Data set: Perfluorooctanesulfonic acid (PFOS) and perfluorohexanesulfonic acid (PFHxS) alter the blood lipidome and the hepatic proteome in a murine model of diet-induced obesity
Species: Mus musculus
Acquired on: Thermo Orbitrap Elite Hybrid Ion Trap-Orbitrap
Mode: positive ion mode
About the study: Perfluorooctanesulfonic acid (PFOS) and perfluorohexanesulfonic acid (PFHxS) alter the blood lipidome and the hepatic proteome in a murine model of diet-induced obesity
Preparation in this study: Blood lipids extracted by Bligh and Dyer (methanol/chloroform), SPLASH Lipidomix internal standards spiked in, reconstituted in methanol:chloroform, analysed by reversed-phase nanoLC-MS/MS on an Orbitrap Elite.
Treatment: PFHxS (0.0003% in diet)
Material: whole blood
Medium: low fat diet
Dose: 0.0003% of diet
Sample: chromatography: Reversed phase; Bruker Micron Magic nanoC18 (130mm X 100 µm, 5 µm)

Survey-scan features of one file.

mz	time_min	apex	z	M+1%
429.561	47.21	1.2e4	-	-
691.135	47.21	1.2e4	-	-
428.644	47.21	9.7e3	-	-
428.740	47.21	9.6e3	-	-
429.441	47.21	9.1e3	-	-
758.274	47.21	8.5e3	-	-
716.227	47.21	8.5e3	1	64
730.243	47.21	8.5e3	-	-
384.041	47.21	8.4e3	-	-
429.616	47.21	8.1e3	-	-
428.586	47.21	8.0e3	-	-
429.687	47.21	7.7e3	-	-
429.740	47.21	7.1e3	-	-
429.723	47.21	5.4e3	-	-
354.634	47.21	5.1e3	-	-
355.598	47.21	4.1e3	-	-
428.388	47.28	6.9e3	-	-
429.457	47.28	5.9e3	3	117
429.596	47.28	4.5e3	-	-
361.060	47.28	3.9e3	-	-
552.331	47.35	1.3e4	-	-
429.526	47.35	5.2e3	-	-
417.040	47.41	1.7e4	-	-
909.256	47.55	2.1e4	-	-
853.249	47.55	2.0e4	1	39
1333.343	47.55	1.7e4	1	126
908.236	47.55	1.6e4	-	-
1136.248	47.55	1.6e4	1	61
1131.293	47.55	1.6e4	1	60
677.175	47.55	1.4e4	-	-
1024.216	47.55	1.4e4	1	100
758.220	47.55	1.4e4	-	-
1019.216	47.55	1.3e4	-	-
714.108	47.55	1.3e4	-	-
986.255	47.55	1.2e4	-	-
980.276	47.55	1.2e4	-	-
1170.275	47.55	1.1e4	-	-
746.568	47.55	1.1e4	-	-
721.201	47.55	1.1e4	-	-
1300.317	47.55	1.0e4	-	-
655.103	47.55	1.0e4	-	-
1130.292	47.55	1.0e4	-	-
1135.247	47.55	1.0e4	-	-
953.215	47.55	9.8e3	-	-
861.128	47.55	9.5e3	-	-
656.121	47.55	8.7e3	-	-
1265.322	47.55	8.7e3	-	-
1231.418	47.55	8.7e3	-	-
910.236	47.55	8.5e3	-	-
623.076	47.55	8.2e3	-	-
358.048	47.55	8.2e3	-	-
715.088	47.55	7.6e3	-	-
736.541	47.61	1.6e4	1	53
650.669	47.61	6.0e3	-	-
490.092	47.61	4.5e3	-	-
1173.253	47.68	8.7e3	-	-
666.462	47.82	1.7e4	-	-
762.198	47.82	8.3e3	-	-
462.949	47.82	4.5e3	-	-
1004.283	47.89	2.0e4	-	-
985.254	47.89	1.8e4	-	-
909.237	47.89	1.3e4	-	-
1157.275	47.89	1.1e4	-	-
759.222	47.89	7.8e3	-	-
1301.316	47.89	7.2e3	-	-
649.667	48.03	1.3e4	-	-
496.269	48.03	1.0e4	-	-
735.492	48.03	8.9e3	-	-
862.128	48.03	8.2e3	-	-
1011.361	48.03	7.9e3	-	-
551.503	48.03	6.8e3	-	-
772.078	48.03	5.9e3	-	-
990.211	48.10	2.0e4	-	-
713.090	48.10	1.9e4	-	-
785.129	48.10	1.8e4	-	-
1098.257	48.10	1.7e4	-	-
1010.236	48.10	1.6e4	-	-
782.567	48.10	1.5e4	-	-
769.132	48.10	1.3e4	-	-
718.573	48.10	1.2e4	-	-
595.583	48.10	1.2e4	-	-
752.195	48.10	1.0e4	-	-
541.174	48.10	1.0e4	-	-
767.171	48.10	9.9e3	-	-
759.572	48.10	9.0e3	-	-
605.549	48.10	6.7e3	-	-
901.210	48.10	6.4e3	-	-
626.038	48.10	6.0e3	-	-
814.630	48.10	5.9e3	-	-
587.162	48.17	1.0e4	-	-
417.017	48.17	6.6e3	-	-
637.163	48.17	6.1e3	-	-
383.141	48.17	5.2e3	-	-
423.324	48.23	1.2e4	-	-
403.348	48.23	8.5e3	-	-
751.193	48.30	1.9e4	-	-
1009.362	48.30	1.8e4	1	85
786.130	48.30	1.5e4	-	-
803.159	48.30	1.3e4	-	-
1099.256	48.30	1.0e4	-	-
753.191	48.30	8.3e3	-	-
744.589	48.30	8.1e3	-	-
795.221	48.30	7.5e3	-	-
980.330	48.30	6.8e3	-	-
735.571	48.30	5.9e3	-	-
1008.361	48.37	1.6e4	-	-
1084.380	48.37	1.4e4	1	55
1082.380	48.37	1.3e4	-	-
632.112	48.37	1.2e4	1	64
625.199	48.37	8.8e3	-	-
930.266	48.70	1.1e4	-	-
429.661	48.70	5.4e3	-	-
547.402	48.77	1.1e4	-	-
616.178	48.77	8.2e3	-	-
385.347	48.77	7.8e3	-	-
966.296	48.77	7.3e3	-	-
355.487	48.77	5.2e3	-	-
563.164	48.77	5.2e3	-	-
605.550	48.77	4.7e3	-	-
354.696	48.77	4.3e3	-	-
439.203	48.84	1.7e4	-	-
354.720	48.84	5.3e3	-	-
355.500	48.91	5.5e3	-	-
428.739	48.97	1.6e4	-	-
354.807	48.97	1.4e4	-	-
384.334	48.97	9.0e3	-	-
457.083	48.97	8.2e3	-	-
429.506	48.97	8.0e3	-	-
428.539	48.97	6.2e3	-	-
428.690	48.97	5.7e3	-	-
429.439	49.03	1.0e4	-	-
355.334	49.03	9.3e3	-	-
434.046	49.03	8.7e3	-	-
391.108	49.10	2.1e4	-	-
509.105	49.10	1.8e4	-	-
535.969	49.10	1.6e4	-	-
429.610	49.10	1.0e4	-	-
429.570	49.10	1.0e4	-	-
355.464	49.10	8.4e3	-	-
1008.361	49.17	2.0e4	-	-
786.129	49.17	1.9e4	-	-
478.000	49.17	1.8e4	-	-
461.951	49.17	1.5e4	-	-
971.243	49.17	1.5e4	-	-
636.162	49.17	1.5e4	-	-
1010.361	49.17	1.3e4	-	-
488.082	49.17	1.2e4	-	-
404.979	49.17	1.1e4	-	-
504.594	49.17	1.0e4	-	-
536.967	49.17	1.0e4	-	-
583.117	49.17	9.5e3	-	-
621.113	49.22	1.5e4	-	-
443.141	49.22	1.4e4	-	-
399.039	49.22	9.7e3	-	-
946.198	49.22	8.9e3	-	-
990.190	49.22	8.0e3	-	-
354.821	49.22	7.9e3	-	-
354.649	49.22	7.6e3	-	-
427.924	49.29	1.7e4	-	-
354.193	49.29	1.1e4	-	-
714.109	49.36	1.3e4	-	-
462.948	49.36	1.1e4	-	-
491.089	49.43	1.3e4	-	-
1026.214	49.49	9.9e3	-	-
421.992	49.56	1.4e4	-	-
533.403	49.56	1.1e4	-	-
493.013	49.56	8.0e3	-	-
457.083	49.63	1.1e4	-	-
363.022	49.69	2.0e4	-	-
608.988	49.69	1.6e4	-	-
559.149	49.69	1.4e4	-	-
471.135	49.69	1.2e4	-	-
485.152	49.69	9.8e3	-	-
531.102	49.69	9.3e3	-	-
354.347	49.76	1.2e4	-	-
366.013	49.76	1.1e4	-	-
787.128	49.96	2.0e4	-	-
414.057	49.96	1.8e4	-	-
384.042	49.96	1.6e4	-	-
369.086	49.96	1.6e4	-	-
487.076	49.96	1.5e4	-	-
397.117	49.96	1.3e4	-	-
1169.275	49.96	1.3e4	-	-
368.389	49.96	1.3e4	-	-
1025.215	50.02	2.1e4	-	-
787.108	50.02	2.1e4	-	-
684.202	50.02	2.0e4	1	60
623.077	50.02	1.9e4	-	-
452.077	50.02	1.8e4	-	-
1299.317	50.02	1.8e4	-	-
646.205	50.02	1.8e4	-	-
764.639	50.02	1.8e4	-	-
1170.275	50.02	1.7e4	1	87
475.039	50.02	1.7e4	-	-
507.065	50.02	1.7e4	-	-
490.092	50.02	1.7e4	-	-
1333.344	50.02	1.6e4	-	-
400.378	50.02	1.6e4	-	-
901.210	50.02	1.5e4	-	-
517.123	50.02	1.5e4	-	-
